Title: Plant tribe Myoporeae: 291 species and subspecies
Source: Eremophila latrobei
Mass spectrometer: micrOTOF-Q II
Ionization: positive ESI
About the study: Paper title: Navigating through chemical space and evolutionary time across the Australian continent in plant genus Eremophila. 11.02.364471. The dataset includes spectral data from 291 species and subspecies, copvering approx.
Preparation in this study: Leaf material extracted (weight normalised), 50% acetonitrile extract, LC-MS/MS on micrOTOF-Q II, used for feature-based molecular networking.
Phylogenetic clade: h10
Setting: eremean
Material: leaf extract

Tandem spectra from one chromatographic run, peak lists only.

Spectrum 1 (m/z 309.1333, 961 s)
LARGE (above 50% of base peak): m/z 240.079
MEDIUM (15-50%): m/z 241.083
SMALL (below 15%): m/z 95.086	187.077	211.074	212.083	213.087	228.078	229.079	263.143	281.154	282.156

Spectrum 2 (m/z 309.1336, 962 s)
LARGE (above 50% of base peak): m/z 240.078
MEDIUM (15-50%): m/z 241.083	281.154
SMALL (below 15%): m/z 212.083	213.096	215.067	228.082	229.084	282.156

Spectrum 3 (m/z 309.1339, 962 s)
LARGE (above 50% of base peak): m/z 240.078
MEDIUM (15-50%): m/z 241.081
SMALL (below 15%): m/z 95.086	212.082	213.091	228.076	229.085	281.155	282.157

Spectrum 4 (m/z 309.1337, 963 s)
LARGE (above 50% of base peak): m/z 240.078
MEDIUM (15-50%): m/z 241.082
SMALL (below 15%): m/z 83.012	212.082	213.086	215.068	228.079	229.084	281.153	282.154

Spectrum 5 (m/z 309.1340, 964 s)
LARGE (above 50% of base peak): m/z 240.078
MEDIUM (15-50%): m/z 241.081	281.153
SMALL (below 15%): m/z 95.085	212.083	213.089	228.077	229.086

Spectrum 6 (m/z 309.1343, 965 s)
LARGE (above 50% of base peak): m/z 240.078
MEDIUM (15-50%): m/z 241.082	281.154
SMALL (below 15%): m/z 95.086	212.083	213.089	215.069	228.079	229.086	282.157

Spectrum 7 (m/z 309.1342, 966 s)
LARGE (above 50% of base peak): m/z 240.078
MEDIUM (15-50%): m/z 241.082
SMALL (below 15%): m/z 212.083	228.079	229.084	281.153

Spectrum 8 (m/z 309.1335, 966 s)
LARGE (above 50% of base peak): m/z 240.078
MEDIUM (15-50%): m/z 241.082	281.153
SMALL (below 15%): m/z 212.084	228.078	229.085	282.154

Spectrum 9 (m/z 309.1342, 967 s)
LARGE (above 50% of base peak): m/z 240.078
MEDIUM (15-50%): m/z 241.082	281.153
SMALL (below 15%): m/z 83.012	212.083	213.088	215.070	228.078	229.085

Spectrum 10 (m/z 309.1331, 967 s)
LARGE (above 50% of base peak): m/z 240.078
MEDIUM (15-50%): m/z 241.083	281.154
SMALL (below 15%): m/z 212.083	228.077	229.085	282.158

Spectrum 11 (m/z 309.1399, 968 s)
LARGE (above 50% of base peak): m/z 240.078
MEDIUM (15-50%): m/z 241.083
SMALL (below 15%): m/z 83.013	95.086	212.083	228.078	229.084	281.154	282.158

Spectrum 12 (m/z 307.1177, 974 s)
LARGE (above 50% of base peak): m/z 240.078
MEDIUM (15-50%): m/z 212.082	281.152
SMALL (below 15%): m/z 83.012	187.078	215.069	216.067	223.109	227.062	228.077	229.083	233.150	241.083	263.145	279.137	282.155

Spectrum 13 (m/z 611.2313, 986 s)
LARGE (above 50% of base peak): m/z 169.089	431.402

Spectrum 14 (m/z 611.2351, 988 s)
LARGE (above 50% of base peak): m/z 609.287	609.353
MEDIUM (15-50%): m/z 112.114	151.153	549.389

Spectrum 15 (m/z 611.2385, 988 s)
LARGE (above 50% of base peak): m/z 609.275
MEDIUM (15-50%): m/z 109.113	165.094	213.110

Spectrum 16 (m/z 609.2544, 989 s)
LARGE (above 50% of base peak): m/z 123.091	528.557	569.521

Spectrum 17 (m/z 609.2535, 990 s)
LARGE (above 50% of base peak): m/z 90.319	155.113	360.231

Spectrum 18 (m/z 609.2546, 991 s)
LARGE (above 50% of base peak): m/z 67.048

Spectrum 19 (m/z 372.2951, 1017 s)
LARGE (above 50% of base peak): m/z 134.082
MEDIUM (15-50%): m/z 98.060	116.068
SMALL (below 15%): m/z 67.058	71.086	95.080	107.085	135.087	191.136

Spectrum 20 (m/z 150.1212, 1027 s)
LARGE (above 50% of base peak): m/z 77.038	81.069	91.055	93.070	107.087
MEDIUM (15-50%): m/z 69.070	79.055	92.058
SMALL (below 15%): m/z 65.037	67.053	71.065	78.044	94.074	95.085	105.071	106.043	108.088	119.060	121.099

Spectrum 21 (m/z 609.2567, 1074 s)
LARGE (above 50% of base peak): m/z 247.202	251.179

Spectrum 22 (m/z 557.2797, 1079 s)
LARGE (above 50% of base peak): m/z 325.141
MEDIUM (15-50%): m/z 326.144
SMALL (below 15%): m/z 83.014	235.166	255.097	279.157	287.172	327.161	479.362

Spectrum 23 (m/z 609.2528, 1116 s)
LARGE (above 50% of base peak): m/z 69.071	203.192	549.300	590.947

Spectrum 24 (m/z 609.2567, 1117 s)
LARGE (above 50% of base peak): m/z 137.131	249.154

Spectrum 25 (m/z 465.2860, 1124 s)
LARGE (above 50% of base peak): m/z 133.101	233.152	287.198
MEDIUM (15-50%): m/z 81.070	93.069	95.086	105.071	107.086	109.067	109.099	111.046	119.086	121.104	125.061	131.089	147.117	157.102	159.119	171.116	173.130	179.103	183.116	187.112	187.147	199.110	201.131	201.162	231.136	273.184	299.200	300.204	363.231	391.229	409.237	419.301	420.294

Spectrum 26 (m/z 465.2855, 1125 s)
LARGE (above 50% of base peak): m/z 133.100	233.152	287.197
MEDIUM (15-50%): m/z 81.071	83.087	93.069	95.087	105.071	107.087	111.044	121.102	131.091	145.101	151.073	157.099	159.119	161.133	169.100	171.118	173.134	179.104	183.118	185.135	197.131	199.138	201.122	215.145	217.125	229.126	231.140	234.156	247.168	299.203	363.230	409.238	419.303

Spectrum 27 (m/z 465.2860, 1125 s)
LARGE (above 50% of base peak): m/z 233.154	287.205
MEDIUM (15-50%): m/z 81.071	93.069	95.086	105.071	107.087	109.101	111.044	133.102	135.115	145.099	147.117	159.120	171.117	185.129	191.108	199.144	205.119	217.128	229.120	247.171	273.187	285.184	299.204	363.231	391.233	409.236	419.289
SMALL (below 15%): m/z 121.102	179.109	187.145	211.146	215.145	229.161	234.160

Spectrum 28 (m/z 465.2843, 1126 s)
LARGE (above 50% of base peak): m/z 233.152	287.201
MEDIUM (15-50%): m/z 81.069	95.085	105.069	107.049	107.086	109.103	111.045	119.088	121.102	123.115	131.084	133.099	145.103	147.115	151.079	157.100	159.120	171.120	173.132	179.110	187.111	187.150	199.143	201.129	217.119	219.136	234.157	273.181	299.198	300.203	363.228	391.227	419.287	447.281

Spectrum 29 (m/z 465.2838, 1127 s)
LARGE (above 50% of base peak): m/z 95.085	107.087	119.083	133.100	145.100	233.151	273.184	299.202
MEDIUM (15-50%): m/z 67.053	81.071	93.070	105.068	107.051	109.101	111.045	121.101	135.114	147.117	151.078	153.087	159.120	161.127	165.091	171.116	173.135	179.105	187.115	193.123	197.133	199.113	205.123	245.153	274.190	287.199	300.205	419.292

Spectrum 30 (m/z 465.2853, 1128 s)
LARGE (above 50% of base peak): m/z 95.086	107.086	119.084	133.100	147.116	273.184	299.200
MEDIUM (15-50%): m/z 81.070	93.070	105.072	107.049	109.102	111.045	121.103	131.087	139.073	145.101	151.076	157.102	159.119	161.095	161.132	171.119	173.133	183.116	187.111	193.122	201.123	211.151	215.138	219.139	233.151	245.152	274.193	300.198	419.298
